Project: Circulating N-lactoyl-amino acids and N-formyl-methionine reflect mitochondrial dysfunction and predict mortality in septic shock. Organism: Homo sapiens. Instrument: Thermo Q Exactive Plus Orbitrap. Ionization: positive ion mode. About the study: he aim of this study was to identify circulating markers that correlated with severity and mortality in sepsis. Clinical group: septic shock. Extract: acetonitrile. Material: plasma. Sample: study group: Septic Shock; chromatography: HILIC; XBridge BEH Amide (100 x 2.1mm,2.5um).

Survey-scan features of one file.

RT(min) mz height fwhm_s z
3.45 229.082 8.5e5 8 1
3.45 133.050 4.7e5 7 -
3.45 156.077 4.5e5 8 -
3.45 91.054 4.4e5 6 -
3.45 211.071 4.0e5 8 -
3.45 157.061 3.1e5 8 -
3.45 286.144 2.3e5 14 -
3.45 299.237 1.6e5 9 -
3.47 84.044 1.6e6 5 -
3.47 105.034 1.0e6 8 -
3.47 166.050 9.0e5 16 -
3.47 125.164 5.5e5 4 -
3.47 159.051 5.3e5 7 -
3.47 122.024 4.6e5 8 -
3.47 160.133 4.0e5 7 -
3.47 223.097 3.4e5 8 -
3.47 124.087 3.4e5 45 -
3.47 232.028 3.0e5 12 -
3.47 127.098 2.9e5 4 -
3.47 278.069 2.5e5 9 -
3.47 243.050 2.2e5 13 -
3.47 85.028 2.2e5 17 -
3.47 201.087 2.2e5 10 -
3.47 146.081 2.1e5 9 -
3.47 258.147 2.0e5 9 -
3.47 83.085 1.8e5 9 -
3.47 351.066 1.7e5 8 -
3.47 176.128 1.6e5 5 -
3.47 174.149 1.6e5 13 -
3.47 190.086 1.6e5 9 -
3.47 446.164 1.6e5 17 -
3.47 111.081 1.6e5 7 -
3.47 251.103 1.5e5 7 -
3.47 196.097 1.5e5 7 -
3.47 160.097 1.3e5 13 -
3.47 200.128 1.3e5 9 -
3.47 156.138 1.3e5 7 -
3.49 91.054 1.4e6 5 -
3.49 135.055 5.8e5 9 -
3.49 328.142 4.4e5 12 -
3.49 224.128 4.4e5 12 1
3.49 240.123 3.5e5 9 -
3.49 111.055 3.1e5 9 -
3.49 229.071 2.8e5 14 -
3.49 174.113 2.5e5 10 -
3.49 164.092 2.2e5 8 -
3.49 128.143 1.7e5 6 -
3.49 250.038 1.7e5 10 -
3.49 259.093 1.6e5 9 -
3.49 355.080 1.5e5 14 -
3.51 206.102 8.0e5 9 -
3.51 143.082 4.2e5 8 -
3.51 331.150 2.4e5 9 -
3.51 122.036 1.6e5 17 -
3.51 315.100 1.2e5 13 -
3.53 269.150 1.2e6 13 1
3.53 445.161 6.2e5 21 -
3.53 171.088 5.7e5 9 -
3.53 206.045 2.7e5 13 -
3.53 404.301 2.3e5 9 -
3.53 188.092 2.1e5 12 -
3.53 377.145 2.1e5 7 -
3.53 142.061 2.0e5 19 -
3.53 156.102 1.6e5 12 -
3.55 126.066 9.8e5 6 -
3.55 154.072 9.2e5 8 -
3.55 603.293 5.8e5 5 1
3.55 285.027 4.5e5 9 -
3.55 621.303 4.5e5 5 -
3.55 128.107 3.2e5 8 -
3.55 318.227 3.2e5 12 -
3.55 562.094 3.1e5 6 -
3.55 581.308 2.2e5 6 -
3.55 354.071 2.0e5 7 -
3.55 103.021 1.9e5 10 -
3.55 182.052 1.7e5 8 -
3.55 638.330 1.6e5 9 -
3.55 132.102 1.4e5 8 -
3.55 259.173 1.3e5 5 -
3.57 136.076 1.6e6 7 -
3.57 240.159 1.6e6 6 1
3.57 133.032 9.6e5 9 -
3.57 298.114 8.9e5 10 1
3.57 207.049 4.2e5 9 -
3.57 402.285 2.7e5 12 -
3.57 583.255 2.3e5 7 -
3.57 137.071 2.2e5 36 -
3.57 158.118 1.5e5 8 -
3.59 376.124 1.4e6 16 1
3.59 271.165 1.0e6 9 1
3.59 133.043 7.6e5 6 -
3.59 474.321 5.9e5 7 1
3.59 244.093 5.3e5 9 -
3.59 341.087 4.8e5 20 1
3.59 144.102 4.2e5 6 -
3.59 99.044 3.9e5 9 -
3.59 334.092 3.6e5 16 -
3.59 374.254 3.0e5 9 -
3.59 579.293 2.6e5 6 -
3.59 124.076 2.4e5 5 -
3.59 326.196 2.1e5 8 -
3.59 115.021 1.6e5 8 -
3.59 270.080 1.4e5 15 -
3.59 237.115 1.3e5 7 -
3.61 211.118 1.6e6 8 1
3.61 227.175 9.7e5 6 -
3.61 167.091 8.2e5 13 -
3.61 192.069 5.7e5 13 -
3.61 197.129 4.3e5 9 -
3.61 150.037 3.4e5 5 -
3.61 485.268 3.2e5 6 -
3.61 166.123 2.8e5 5 -
3.61 135.065 2.7e5 8 -
3.61 270.089 2.5e5 9 -
3.61 146.060 2.1e5 15 -
3.61 150.058 2.1e5 13 -
3.61 718.059 1.8e5 16 -
3.61 874.073 1.8e5 10 -
3.61 193.107 1.7e5 7 -
3.63 404.191 1.5e6 6 1
3.63 301.139 1.4e6 10 1
3.63 179.040 8.3e5 20 -
3.63 101.071 6.9e5 10 -
3.63 259.104 6.8e5 7 -
3.63 158.081 6.5e5 10 -
3.63 283.050 5.8e5 16 -
3.63 395.047 5.0e5 19 -
3.63 227.092 5.0e5 5 -
3.63 552.059 4.7e5 17 -
3.63 83.049 4.3e5 15 -
3.63 553.058 3.3e5 17 -
3.63 177.127 3.2e5 5 -
3.63 181.038 3.1e5 19 -
3.63 117.055 3.1e5 8 -
3.63 361.201 3.1e5 3 -
3.63 551.062 2.6e5 23 -
3.63 710.070 2.6e5 15 -
3.63 705.840 2.5e5 7 -
3.63 147.065 2.3e5 15 -
3.63 388.196 2.2e5 5 -
3.63 550.063 2.2e5 22 -
3.63 79.228 2.1e5 14 -
3.63 79.450 2.0e5 21 -
3.63 232.044 2.0e5 16 -
3.63 127.074 1.9e5 10 -
3.63 110.035 1.8e5 6 -
3.63 79.006 1.7e5 16 -
3.63 184.118 1.7e5 7 -
3.63 872.076 1.6e5 10 1
3.63 129.055 1.6e5 7 -
3.63 391.284 1.4e5 19 -
3.65 444.057 1.5e6 20 -
3.65 284.095 1.3e6 5 -
3.65 420.150 1.0e6 6 -
3.65 448.051 1.0e6 21 -
3.65 391.053 9.9e5 19 -
3.65 157.072 8.1e5 7 -
3.65 369.129 7.8e5 14 -
3.65 501.053 7.0e5 25 -
3.65 497.059 7.0e5 15 -
3.65 707.076 6.6e5 19 -
3.65 354.176 5.9e5 7 -
3.65 149.023 5.4e5 7 -
3.65 450.048 5.1e5 15 -
3.65 716.061 4.8e5 15 -
3.65 389.056 4.5e5 20 -
3.65 458.347 3.2e5 5 -
3.65 442.154 3.0e5 23 -
3.65 193.122 3.0e5 8 -
3.65 451.172 3.0e5 6 -
3.65 143.107 2.9e5 5 -
3.65 344.042 2.7e5 17 -
3.65 205.061 2.6e5 10 -
3.65 339.048 2.5e5 12 -
3.65 369.153 2.3e5 18 -
3.65 145.032 2.2e5 15 -
3.65 295.129 2.2e5 5 -
3.65 251.114 1.8e5 6 -
3.65 658.066 1.7e5 8 -
3.65 402.176 1.7e5 15 -
3.67 154.086 2.1e6 6 -
3.67 138.055 1.6e6 10 1
3.67 218.048 1.6e6 7 -
3.67 423.067 1.5e6 8 -
3.67 225.123 1.4e6 6 -
3.67 297.145 9.8e5 6 -
3.67 342.177 8.7e5 6 -
3.67 285.047 8.0e5 16 -
3.67 158.154 6.7e5 5 -
3.67 296.150 6.2e5 12 -
3.67 244.131 6.0e5 8 -
3.67 150.055 4.8e5 9 -
3.67 101.048 4.6e5 9 -
3.67 121.052 4.5e5 10 -
3.67 344.243 4.3e5 10 -
3.67 368.253 4.2e5 6 2
3.67 153.079 4.0e5 8 -
3.67 254.103 2.8e5 16 -
3.67 301.187 2.8e5 14 -
3.67 607.059 1.9e5 21 -
3.67 230.047 1.8e5 14 -
3.69 340.047 2.4e6 17 -
3.69 170.045 2.2e6 12 -
3.69 177.043 1.0e6 20 -
3.69 468.223 7.6e5 7 1
3.69 341.134 7.3e5 10 -
3.69 128.045 4.1e5 15 -
3.69 361.084 3.8e5 8 -
3.69 292.158 3.0e5 10 -
3.69 152.034 2.3e5 13 -
3.70 446.053 2.0e6 19 -
3.70 101.071 2.0e6 6 -
3.70 219.113 2.0e6 7 1
3.70 336.053 1.5e6 20 -
3.70 324.175 1.4e6 13 -
3.70 85.048 1.4e6 6 -
3.70 310.129 1.3e6 9 1
3.70 719.058 1.3e6 20 -
3.70 303.074 1.3e6 3 -
3.70 456.332 1.2e6 7 -
3.70 499.056 1.1e6 25 -
3.70 342.044 1.0e6 17 -
3.70 393.050 1.0e6 16 -
3.70 89.084 1.0e6 5 -
3.70 95.013 9.9e5 9 -
3.70 71.060 9.3e5 5 -
3.70 262.779 9.2e5 6 -
3.70 267.490 9.1e5 6 -
3.70 272.185 8.2e5 10 -
3.70 88.090 7.6e5 3 -
3.70 220.097 7.3e5 8 -
3.70 280.155 7.0e5 10 -
3.70 124.039 6.1e5 12 -
3.70 498.270 5.9e5 8 -
3.70 442.059 5.8e5 20 -
3.70 529.228 5.5e5 7 -
3.70 554.056 5.0e5 19 1
3.70 379.180 5.0e5 12 -
3.70 131.047 4.4e5 7 -
3.70 503.051 4.1e5 12 -
3.70 721.055 3.8e5 20 -
3.70 316.212 3.7e5 13 -
3.70 119.049 3.5e5 7 -
3.70 264.828 3.4e5 8 -
3.70 99.055 3.2e5 30 -
3.70 464.192 2.8e5 7 -
3.70 605.062 2.7e5 13 -
3.70 662.060 2.4e5 6 -
3.70 289.067 2.2e5 6 -
3.70 466.207 1.9e5 6 -
3.70 100.039 1.7e5 9 -
3.72 160.133 1.6e6 5 -
3.72 208.043 9.6e5 5 -
3.72 194.066 9.1e5 5 -
3.72 102.055 7.9e5 10 -
3.72 74.096 7.5e5 7 -
3.72 95.024 7.3e5 9 -
3.72 454.207 7.2e5 6 -
3.72 224.092 6.7e5 6 -
3.72 127.050 4.8e5 12 -
3.72 126.022 4.1e5 20 -
3.72 198.043 3.2e5 21 -
3.72 159.077 2.4e5 8 -
3.72 110.060 2.2e5 10 -
3.72 213.076 2.0e5 24 -
3.74 151.039 2.1e6 5 -
3.74 190.107 2.0e6 3 -
3.74 204.087 1.9e6 5 -
3.74 296.044 1.5e6 5 -
3.74 183.065 1.4e6 5 -
3.74 500.285 1.4e6 5 -
3.74 170.118 1.4e6 3 -
3.74 144.066 1.2e6 15 -
3.74 226.071 1.1e6 3 -
3.74 139.075 1.1e6 7 -
3.74 455.056 1.0e6 5 -
3.74 271.075 7.8e5 3 -
3.74 217.107 7.7e5 7 -
3.74 269.060 6.8e5 8 -
3.74 172.097 6.8e5 6 -
3.74 160.097 6.7e5 3 -
3.74 259.050 6.5e5 3 -
3.74 250.111 6.4e5 5 -
3.74 180.069 6.4e5 7 -
3.74 213.123 5.8e5 5 -
3.74 164.038 5.8e5 8 -
3.74 410.148 5.4e5 6 -
3.74 188.128 5.3e5 5 -
3.74 249.076 5.2e5 5 -
3.74 251.102 4.6e5 5 -
3.74 111.055 4.5e5 8 -
3.74 76.039 4.5e5 8 -
3.74 140.016 4.4e5 6 -
3.74 368.191 4.4e5 6 -
3.74 240.102 4.2e5 9 -
3.74 234.116 4.0e5 3 -
3.74 270.988 4.0e5 8 -
3.74 141.018 4.0e5 8 -
3.74 198.063 4.0e5 8 -
3.74 136.039 3.7e5 7 -
3.74 126.055 3.7e5 9 -
3.74 167.107 3.7e5 9 -
3.74 412.128 3.5e5 5 -
3.74 146.063 3.5e5 5 -
3.74 210.076 3.2e5 6 -
3.74 81.034 3.1e5 15 -
3.74 335.067 3.0e5 10 -
3.74 97.065 3.0e5 12 -
3.74 214.108 2.9e5 9 -
3.74 111.044 2.8e5 13 -
3.74 195.040 2.8e5 6 -
3.74 123.117 2.7e5 9 -
3.74 437.155 2.7e5 5 -
3.74 165.055 2.4e5 12 -
3.74 105.070 2.3e5 17 -
3.74 98.060 2.0e5 17 -
3.74 153.055 1.8e5 9 -
3.76 544.312 2.2e6 7 1
3.76 236.095 2.0e6 5 -
3.76 258.170 1.7e6 7 1
3.76 300.999 1.2e6 6 -
3.76 107.049 1.1e6 12 -
3.76 125.071 9.7e5 8 -
3.76 315.232 9.1e5 3 -
3.76 123.055 8.8e5 8 -
3.76 282.133 8.0e5 9 -
3.76 576.109 7.1e5 6 -
3.76 221.042 6.8e5 6 -
3.76 190.144 6.6e5 8 -
3.76 442.139 6.5e5 6 -
3.76 252.135 6.2e5 6 -
3.76 445.596 6.1e5 10 2
3.76 500.078 4.8e5 6 -
3.76 86.060 4.7e5 7 -
3.76 351.253 4.1e5 5 -
3.76 297.222 4.0e5 5 -
3.76 154.050 3.8e5 8 -
3.76 153.041 3.7e5 8 -
3.76 262.110 3.5e5 6 -
3.76 277.119 3.5e5 6 -
3.76 384.151 3.4e5 5 -
3.76 392.137 2.2e5 5 -
3.76 251.128 2.1e5 9 -
3.76 233.154 2.0e5 5 -
3.76 244.079 1.9e5 7 -
3.76 372.238 1.8e5 10 -
3.78 230.102 2.1e6 6 -
3.78 272.070 2.0e6 10 -
3.78 310.176 1.8e6 13 1
3.78 102.066 1.7e6 8 -
3.78 439.182 1.6e6 6 -
3.78 427.196 1.4e6 6 1
3.78 131.058 1.2e6 7 -
3.78 285.145 1.0e6 8 -
3.78 372.188 8.6e5 6 -
3.78 139.050 8.6e5 8 -
3.78 223.118 8.3e5 7 -
3.78 229.155 8.1e5 5 -
3.78 240.144 7.2e5 6 -
3.78 294.145 5.7e5 6 -
3.78 259.115 5.0e5 6 -
3.78 135.117 4.8e5 7 -
3.78 311.149 3.6e5 5 -
3.78 122.024 3.2e5 6 -
3.78 185.067 2.9e5 5 -
3.78 185.117 2.8e5 13 -
3.78 141.066 2.8e5 8 -
3.78 360.165 2.8e5 6 -
3.78 292.971 2.6e5 8 -
3.78 153.066 2.4e5 37 -
3.78 475.171 2.2e5 14 -
3.78 380.191 2.0e5 7 -
3.78 95.086 2.0e5 13 -
3.78 149.096 2.0e5 8 -
3.78 241.118 1.6e5 14 -
3.80 364.196 1.3e6 6 1
3.80 416.155 1.1e6 5 -
3.80 448.197 7.4e5 6 1
3.80 116.071 6.0e5 9 -
3.80 325.114 5.0e5 3 -
3.80 153.127 4.9e5 8 -
3.80 85.028 4.5e5 13 -
3.80 454.316 4.4e5 5 -
3.80 299.052 4.3e5 5 -
3.80 254.220 4.2e5 7 -
3.80 324.075 3.9e5 5 -
3.80 347.170 3.9e5 13 -
3.80 147.080 3.6e5 7 -
3.80 178.050 2.6e5 6 -
3.80 252.124 2.4e5 7 -
3.80 244.066 2.2e5 6 -
3.80 109.101 2.0e5 20 -
3.80 243.050 1.6e5 9 -
3.80 314.115 1.5e5 7 -
3.80 112.112 1.3e5 9 -
3.82 184.061 2.2e6 6 1
3.82 221.092 1.2e6 6 -
3.82 120.045 1.2e6 5 -
3.82 166.050 1.0e6 8 -
3.82 318.118 9.3e5 5 -
